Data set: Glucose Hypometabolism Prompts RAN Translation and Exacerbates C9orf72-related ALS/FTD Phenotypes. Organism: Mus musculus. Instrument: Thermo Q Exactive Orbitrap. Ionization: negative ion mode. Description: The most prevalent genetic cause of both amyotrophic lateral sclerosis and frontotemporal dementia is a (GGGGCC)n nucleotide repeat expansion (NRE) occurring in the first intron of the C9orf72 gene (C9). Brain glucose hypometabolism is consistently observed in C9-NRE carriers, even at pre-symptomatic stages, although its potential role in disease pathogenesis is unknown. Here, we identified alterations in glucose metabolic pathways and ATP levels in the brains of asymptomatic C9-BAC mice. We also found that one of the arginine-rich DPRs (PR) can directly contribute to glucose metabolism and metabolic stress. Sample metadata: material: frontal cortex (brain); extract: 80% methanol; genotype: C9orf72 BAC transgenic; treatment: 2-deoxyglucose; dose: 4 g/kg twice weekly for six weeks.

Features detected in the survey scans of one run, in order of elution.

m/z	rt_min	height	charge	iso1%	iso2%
215.033	9.87	1.8e5	-	-	-
137.986	9.87	1.2e5	-	-	-
293.015	9.87	1.0e5	-	-	-
253.031	9.87	1.0e5	-	-	-
242.051	9.87	9.6e4	-	-	-
134.865	9.87	8.5e4	-	-	-
217.029	9.87	8.2e4	-	-	-
122.976	9.87	8.0e4	-	-	-
294.013	9.87	7.5e4	-	-	-
155.059	9.87	7.3e4	-	-	-
301.104	9.87	6.1e4	-	-	-
228.009	9.87	5.9e4	-	-	-
273.988	9.87	5.7e4	-	-	-
300.002	9.87	4.8e4	-	-	-
219.062	9.87	4.2e4	-	-	-
136.863	9.87	3.9e4	-	-	-
330.024	9.87	3.9e4	-	-	-
262.057	9.87	3.7e4	-	-	-
184.028	9.87	3.3e4	-	-	-
127.076	9.87	2.9e4	-	-	-
271.102	9.89	1.6e5	-	-	-
346.089	9.89	1.4e5	-	-	-
334.125	9.89	1.4e5	-	-	-
130.014	9.89	9.8e4	-	-	-
283.068	9.89	8.8e4	-	-	-
323.072	9.89	8.1e4	-	-	-
83.014	9.89	6.4e4	-	-	-
305.011	9.89	5.8e4	-	-	-
174.954	9.89	5.8e4	-	-	-
200.053	9.89	5.7e4	-	-	-
305.062	9.89	5.6e4	-	-	-
135.023	9.89	4.6e4	-	-	-
112.012	9.89	4.3e4	-	-	-
311.109	9.89	3.3e4	-	-	-
222.041	9.89	3.1e4	-	-	-
169.050	9.89	3.0e4	-	-	-
112.015	9.89	3.0e4	-	-	-
73.029	9.91	2.1e5	-	-	-
242.016	9.91	1.8e5	-	-	-
193.071	9.91	1.6e5	-	-	-
